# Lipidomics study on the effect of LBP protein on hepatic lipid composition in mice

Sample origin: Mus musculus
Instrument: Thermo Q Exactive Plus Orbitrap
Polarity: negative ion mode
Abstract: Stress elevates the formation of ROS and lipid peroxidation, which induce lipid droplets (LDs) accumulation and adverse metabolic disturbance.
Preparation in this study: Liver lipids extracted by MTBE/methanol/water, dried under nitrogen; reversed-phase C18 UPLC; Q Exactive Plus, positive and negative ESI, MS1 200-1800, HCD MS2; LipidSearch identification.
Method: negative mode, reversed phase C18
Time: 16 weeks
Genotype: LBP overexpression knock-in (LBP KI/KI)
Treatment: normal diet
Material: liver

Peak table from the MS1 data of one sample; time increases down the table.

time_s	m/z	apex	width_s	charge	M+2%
1176	287.112	4.6e4	12	-	-
1176	215.027	4.2e4	7	-	-
1176	225.148	4.2e4	64	-	-
1176	689.416	3.7e4	8	-	-
1177	699.474	1.0e5	155	-	-
1177	316.907	5.7e4	126	-	-
1177	553.836	4.9e4	99	-	-
1177	325.236	3.8e4	16	-	-
1178	368.887	4.6e4	46	-	-
1178	405.265	3.9e4	26	-	-
1178	267.150	3.9e4	168	-	-
1178	209.116	3.8e4	23	-	-
1180	266.966	8.2e4	138	-	-
1180	307.802	4.4e4	98	-	-
1181	250.980	1.4e5	191	-	-
1181	391.091	5.1e4	67	-	-
1181	214.013	3.9e4	91	-	-
1183	299.770	5.9e4	83	-	-
1183	351.132	3.8e4	15	-	-
1184	327.252	4.7e4	57	-	-
1184	269.138	4.0e4	50	-	-
1184	296.229	3.9e4	71	-	-
1185	744.949	4.3e4	46	-	-
1188	216.005	1.7e5	101	-	-
1188	361.870	5.6e4	150	-	-
1188	215.067	5.6e4	74	-	-
1188	233.913	5.3e4	130	-	-
1188	230.898	5.1e4	22	-	-
1188	561.837	4.0e4	33	-	-
1189	317.963	9.3e4	143	-	-
1189	388.115	3.9e4	15	-	-
1191	528.212	4.0e4	26	-	-
1191	371.794	3.9e4	39	-	-
1192	227.892	1.1e5	154	-	-
1192	431.854	4.1e4	75	-	-
1192	346.708	3.8e4	11	-	-
1192	256.938	3.7e4	24	-	-
1193	399.870	7.4e4	87	-	-
1193	301.039	4.9e4	72	-	-
1195	215.867	2.6e5	138	-	-
1195	251.981	4.5e4	99	-	-
1195	434.890	4.3e4	53	-	-
1196	313.863	2.1e5	163	-	-
1196	217.864	1.8e5	136	-	-
1196	544.181	1.3e5	97	-	-
1196	312.868	4.0e4	43	-	-
1196	379.812	3.9e4	7	-	-
1196	498.097	3.9e4	27	-	-
1196	272.094	3.9e4	28	-	-
1196	277.143	3.8e4	43	-	-
1197	447.638	1.2e5	24	-	-
1197	403.261	8.3e4	45	-	-
1197	594.960	8.3e4	39	-	-
1197	356.908	7.6e4	123	-	-
1197	223.884	7.3e4	98	-	-
1197	215.064	6.4e4	18	-	-
1197	694.953	5.9e4	58	-	-
1197	252.914	4.7e4	127	-	-
1197	266.019	4.0e4	38	-	-
1197	564.239	3.7e4	19	-	-
1199	349.943	4.9e4	46	-	-
1199	200.938	3.8e4	18	-	-
1199	587.236	3.8e4	16	-	-
1200	215.024	7.1e4	52	-	-
1200	265.154	3.9e4	28	-	-
1201	355.935	6.1e4	57	-	-
1201	320.836	4.8e4	83	-	-
1201	207.101	4.8e4	20	-	-
1201	318.935	4.2e4	31	-	-
1201	618.218	3.9e4	65	-	-
1203	298.853	2.3e5	151	-	-
1203	546.178	9.3e4	80	-	-
1203	297.773	8.7e4	109	-	-
1203	554.210	7.5e4	47	-	-
1203	446.847	4.2e4	19	-	-
1203	606.192	4.1e4	31	-	-
1204	504.131	2.8e5	132	-	-
1204	544.963	6.1e4	43	-	-
1204	378.795	5.2e4	76	-	-
1204	227.163	3.9e4	15	-	-
1206	334.953	5.1e4	61	-	-
1206	439.782	4.2e4	31	-	-
1207	459.079	5.7e4	64	-	-
1208	401.120	1.4e5	247	-	-
1208	217.996	4.2e4	83	-	-
1208	347.755	3.7e4	20	-	-
1210	347.846	6.2e4	92	-	-
1210	244.930	5.0e4	77	-	-
1210	518.183	3.8e4	33	-	-
1211	278.827	4.5e4	71	-	-
1211	273.916	3.9e4	57	-	-
1212	390.867	1.5e5	135	-	-
1212	429.857	1.3e5	91	-	-
1212	375.711	9.8e4	12	-	-
1212	514.160	8.7e4	153	-	-
1212	415.834	7.0e4	64	-	-
1212	355.703	6.1e4	46	-	-
1212	616.221	5.4e4	68	-	-
1212	214.989	4.7e4	16	-	-
1212	939.624	4.6e4	8	-	-
1212	231.122	4.1e4	60	-	-
1214	233.929	9.9e4	196	-	-
1214	201.939	8.8e4	200	-	-
1214	377.708	5.2e4	23	-	-
1214	230.898	4.5e4	25	-	-
1214	253.808	3.9e4	14	-	-
1215	359.873	1.2e5	18	-	-
1215	307.896	1.2e5	128	-	-
1215	232.930	1.1e5	142	-	-
1215	289.888	9.9e4	64	-	-
1215	221.901	9.5e4	117	-	-
1215	449.810	7.9e4	23	-	-
1215	523.194	4.5e4	35	-	-
1215	283.776	3.9e4	26	-	-
1216	208.953	1.1e5	99	-	-
1216	417.831	5.7e4	35	-	-
1216	424.830	5.6e4	12	-	-
1216	485.815	5.4e4	53	-	-
1216	405.078	4.1e4	20	-	-
1216	311.184	3.9e4	17	-	-
1216	501.367	3.9e4	17	-	-
1218	357.875	2.6e5	76	-	-
1218	218.981	9.1e4	22	-	-
1218	495.847	7.5e4	19	-	-
1218	229.935	6.6e4	31	-	-
1218	288.857	6.1e4	23	-	-
1218	323.907	6.0e4	77	-	-
1218	483.820	5.9e4	9	-	-
1218	299.000	5.5e4	31	-	-
1218	276.050	5.3e4	25	-	-
1218	391.869	5.0e4	34	-	-
1218	415.107	4.6e4	35	-	-
1218	354.846	4.6e4	9	-	-
1218	604.193	4.1e4	8	-	-
1219	377.083	2.4e5	23	1	30
1219	366.872	8.9e4	23	-	-
1219	384.894	8.8e4	43	-	-
1219	497.844	7.1e4	20	-	-
1219	453.938	7.0e4	27	-	-
1219	554.837	6.5e4	39	-	-
1219	488.825	6.5e4	42	-	-
1219	560.805	4.4e4	8	-	-
1219	520.870	4.2e4	8	-	-
1219	556.811	4.1e4	30	-	-
1220	425.862	2.1e5	22	-	-
1220	208.063	2.0e5	20	-	-
1220	296.888	1.5e5	46	-	-
1220	228.901	7.3e4	26	-	-
1220	484.831	6.3e4	34	-	-
1220	452.881	5.4e4	57	-	-
1220	551.808	5.3e4	14	-	-
1220	456.810	5.2e4	43	-	-
1220	490.821	5.0e4	16	-	-
1220	265.849	4.9e4	41	-	-
1220	628.793	4.6e4	7	-	-
1220	517.797	4.5e4	84	-	-
1220	562.146	4.2e4	11	-	-
1222	587.687	2.1e5	10	-	-
1222	568.837	1.9e5	15	-	-
1222	432.862	1.4e5	16	-	-
1222	298.885	1.1e5	29	-	-
1222	364.875	1.1e5	16	-	-
1222	629.825	1.1e5	18	-	-
1222	427.859	9.4e4	22	-	-
1222	565.831	6.7e4	20	-	-
1222	1092.299	5.6e4	37	-	-
1222	383.878	5.2e4	23	-	-
1222	626.795	3.9e4	6	-	-
1222	284.193	3.7e4	16	-	-
1223	586.685	1.9e5	11	-	-
1223	341.107	1.6e5	20	-	-
1223	240.927	1.2e5	34	-	-
1223	570.834	9.9e4	16	-	-
1223	772.797	8.6e4	37	-	-
1223	469.107	8.3e4	50	-	-
1223	434.859	8.2e4	18	-	-
1223	272.796	7.1e4	14	-	-
1223	496.751	6.4e4	14	-	-
1223	827.386	5.7e4	29	-	-
1223	391.894	5.6e4	43	-	-
1223	537.094	4.9e4	22	-	-
1223	480.837	4.8e4	16	-	-
1223	592.784	4.2e4	8	-	-
1223	513.057	3.9e4	16	-	-
1225	493.850	1.7e5	19	1	-
1225	500.849	1.5e5	18	-	-
1225	523.086	1.5e5	21	-	-
1225	436.893	1.4e5	22	1	-
1225	636.824	1.3e5	15	-	-
1225	392.854	1.2e5	11	-	-
1225	398.852	1.2e5	30	-	-
1225	526.850	1.2e5	10	-	-
1225	502.846	1.1e5	15	-	-
1225	561.837	1.1e5	22	-	-
1225	362.734	9.1e4	14	-	-
1225	330.865	9.0e4	25	-	-
1225	620.806	8.4e4	19	-	-
1225	633.818	7.3e4	11	-	-
1225	300.918	7.2e4	27	-	-
1225	381.956	7.1e4	25	-	-
1225	326.863	6.9e4	8	-	-
1225	416.844	6.7e4	35	-	-
1225	505.878	6.5e4	14	-	-
1225	396.849	6.2e4	8	-	-
1225	459.881	5.5e4	12	-	-
1225	472.866	5.5e4	19	-	-
1225	493.239	5.3e4	272	-	-
1225	270.799	5.1e4	14	-	-
1225	308.868	4.9e4	46	-	-
1225	756.779	4.6e4	15	-	-
1225	596.837	4.4e4	9	-	-
1226	455.099	2.4e5	22	-	-
1226	404.879	1.9e5	22	-	-
1226	401.923	1.4e5	35	-	-
1226	406.878	1.2e5	18	-	-
1226	466.839	1.2e5	25	-	-
1226	470.869	1.1e5	15	-	-
1226	704.811	1.0e5	21	-	-
1226	368.887	8.8e4	21	-	-
1226	538.857	8.7e4	19	-	-
1226	697.812	8.4e4	15	-	-
1226	458.864	7.7e4	11	-	-
1226	552.818	7.1e4	22	-	-
1226	364.731	7.1e4	12	-	-
1226	365.910	7.1e4	18	-	-
1226	336.892	6.5e4	18	-	-
1226	706.808	6.4e4	15	-	-
1226	460.862	6.3e4	8	-	-
1226	674.830	6.1e4	10	-	-
1226	303.911	5.1e4	153	-	-
1226	540.854	4.9e4	9	-	-
1226	460.840	4.0e4	7	-	-
1226	901.772	3.9e4	12	-	-
1226	429.873	3.7e4	16	-	-
1227	469.018	1.4e5	19	-	-
1227	334.895	1.1e5	17	-	-
1227	394.850	1.1e5	11	-	-
1227	229.872	9.0e4	22	-	-
1227	606.843	8.1e4	25	-	-
1227	265.949	7.7e4	30	-	-
1227	511.849	6.9e4	25	-	-
1227	587.840	6.5e4	37	-	-
1227	375.875	5.5e4	22	-	-
1227	774.796	5.1e4	11	-	-
1229	512.875	2.2e5	26	-	-
1229	376.901	1.6e5	25	-	-
1229	469.911	1.3e5	31	-	-
1229	534.826	1.3e5	18	-	-
1229	443.863	9.1e4	23	-	-
1229	765.798	8.9e4	15	-	-
1229	688.793	8.6e4	19	-	-
1229	664.826	6.4e4	14	-	-
1229	527.868	5.6e4	26	-	-
1229	248.055	5.5e4	46	-	-
1229	605.843	4.8e4	10	-	-
1229	501.883	4.6e4	16	-	-
1229	266.908	4.6e4	11	-	-
1229	352.910	4.3e4	14	-	-
1229	285.907	4.3e4	8	-	-
1229	523.847	4.2e4	11	-	-
1229	676.828	4.1e4	12	-	-
1229	255.122	4.0e4	8	-	-
1230	471.330	2.1e5	91	-	-
1230	605.886	1.4e5	18	-	-
1230	537.899	1.3e5	25	-	-
1230	412.849	1.1e5	52	-	-
1230	602.814	1.1e5	21	-	-
1230	638.822	8.6e4	14	-	-
1230	405.881	6.7e4	11	-	-
1230	840.785	6.4e4	15	-	-
1231	575.860	2.1e5	22	-	-
1231	308.914	1.9e5	26	-	-
1231	711.834	1.7e5	22	-	-
1231	333.936	1.4e5	35	-	-
1231	611.858	9.7e4	25	-	-
1231	588.820	9.6e4	34	-	-
1231	738.788	5.9e4	16	-	-
1231	433.896	4.6e4	21	-	-
1231	659.822	4.4e4	11	-	-
1231	632.920	4.4e4	19	-	-
1231	720.789	3.9e4	15	-	-
1233	847.807	1.2e5	21	-	-
1233	673.868	1.1e5	22	-	-
1233	679.845	1.0e5	25	-	-
1233	724.795	8.1e4	15	-	-
1233	749.829	6.6e4	11	-	-
1233	528.849	5.6e4	25	-	-
1234	850.814	2.8e5	22	-	-
1234	580.863	2.1e5	25	-	-
1234	643.847	2.1e5	25	-	-
1234	716.838	1.8e5	18	-	-
1234	1064.804	1.8e5	15	-	-
1234	779.821	1.5e5	18	-	-
1234	543.871	1.2e5	26	-	-
1234	1132.790	1.1e5	18	-	-
1234	670.801	9.7e4	18	-	-
1234	815.819	9.4e4	23	-	-
1234	824.806	8.6e4	22	-	-
1234	896.810	7.3e4	25	-	-
1234	1126.775	5.3e4	19	-	-
1234	569.846	5.1e4	42	-	-
1234	883.807	4.9e4	8	-	-
1236	707.840	2.6e5	25	-	-
1236	918.801	1.9e5	19	-	-
1236	775.827	1.6e5	21	-	-
1236	843.813	1.2e5	18	-	-
1236	475.883	1.1e5	34	-	-
1236	986.789	1.1e5	19	-	-
1236	741.852	9.4e4	27	-	-
1236	911.802	7.0e4	19	-	-
1236	492.614	6.9e4	12	-	-
1236	595.855	5.6e4	19	-	-
1237	1002.771	1.2e5	16	-	-
1237	735.829	1.1e5	26	-	-
1237	912.787	1.1e5	25	-	-
1237	606.869	1.1e5	15	-	-
1237	552.855	9.6e4	31	-	-
1237	892.793	9.3e4	16	-	-
1237	852.813	9.3e4	25	-	-
1237	572.870	8.3e4	25	-	-
1237	715.843	7.9e4	21	-	-
1237	964.797	7.5e4	16	-	-
1237	343.993	7.3e4	33	-	-
1237	920.802	7.1e4	19	-	-
1237	915.795	5.8e4	12	-	-
1237	951.794	5.6e4	15	-	-
1237	621.813	5.5e4	25	-	-
1238	798.809	2.5e5	20	1	-
1238	870.799	2.4e5	23	1	-
1238	944.805	2.3e5	18	-	-
1238	934.784	2.2e5	18	-	-
1238	1012.792	1.6e5	16	-	-
1238	766.852	1.3e5	8	-	-
1238	301.541	1.3e5	33	-	-
1238	826.850	1.2e5	12	-	-
1238	809.840	1.1e5	12	1	-
1238	690.875	9.5e4	14	-	-
1238	494.614	8.1e4	18	-	-
1238	1058.786	7.3e4	23	-	-
1238	757.787	6.6e4	17	-	-
1238	1018.748	6.3e4	15	-	-
1238	838.782	6.2e4	37	-	-
1238	564.933	6.1e4	18	-	-
1238	723.813	5.9e4	27	-	-
1238	851.819	5.5e4	7	-	-
1238	750.838	5.4e4	10	-	-
1238	694.855	4.7e4	12	-	-
1240	854.825	2.7e5	22	-	-
1240	634.887	2.3e5	26	1	-
1240	730.821	2.3e5	22	1	-
1240	793.860	1.8e5	19	1	-
1240	770.861	1.5e5	19	-	-
1240	1006.773	1.5e5	19	-	-
1240	758.862	1.3e5	14	-	-
1240	990.800	1.3e5	19	-	-
1240	756.818	1.1e5	23	-	-
1240	787.842	1.1e5	16	-	-
1240	620.842	1.1e5	25	-	-
1240	761.838	1.0e5	12	-	-
1240	828.823	1.0e5	23	1	-
1240	1080.777	9.5e4	16	-	-
1240	831.829	9.2e4	9	-	-
1240	882.770	8.7e4	28	-	-
1240	834.840	8.4e4	15	-	-
1240	674.857	8.0e4	16	-	-
1240	1074.760	7.7e4	5	-	-
1240	520.832	7.6e4	25	-	-
1240	501.860	7.3e4	27	-	-
1240	470.893	7.3e4	19	-	-
1240	916.795	6.7e4	23	-	-
1240	902.826	6.1e4	12	-	-
1240	681.842	5.1e4	18	-	-
1240	856.767	4.8e4	10	-	-
1241	866.797	2.2e5	21	-	-
1241	662.835	2.1e5	26	1	-
1241	922.813	1.9e5	20	1	-
1241	938.787	1.9e5	18	-	-
1241	688.830	1.1e5	15	-	-
1241	698.865	1.0e5	19	-	-
1241	1070.754	8.5e4	25	-	-
1241	1148.765	7.9e4	15	-	-
1241	538.879	7.3e4	27	-	-
1241	721.860	7.2e4	10	-	-
1241	673.828	6.7e4	48	-	-
1241	579.869	6.7e4	27	-	-
1241	729.847	6.1e4	5	-	-
1241	520.883	6.1e4	16	-	-
1241	865.821	5.7e4	10	-	-
1241	812.846	5.1e4	14	-	-
1242	458.877	2.3e5	26	-	-
1242	332.920	2.1e5	30	-	-
1242	454.924	1.7e5	22	-	-
1242	692.851	1.6e5	26	-	-
1242	760.837	1.3e5	22	-	-
1242	776.812	1.2e5	29	-	-
1242	747.832	1.1e5	21	-	-
1242	838.848	1.0e5	16	-	-
1242	667.842	9.9e4	23	1	-
1242	980.774	8.1e4	18	-	-
1242	950.760	7.5e4	19	-	-
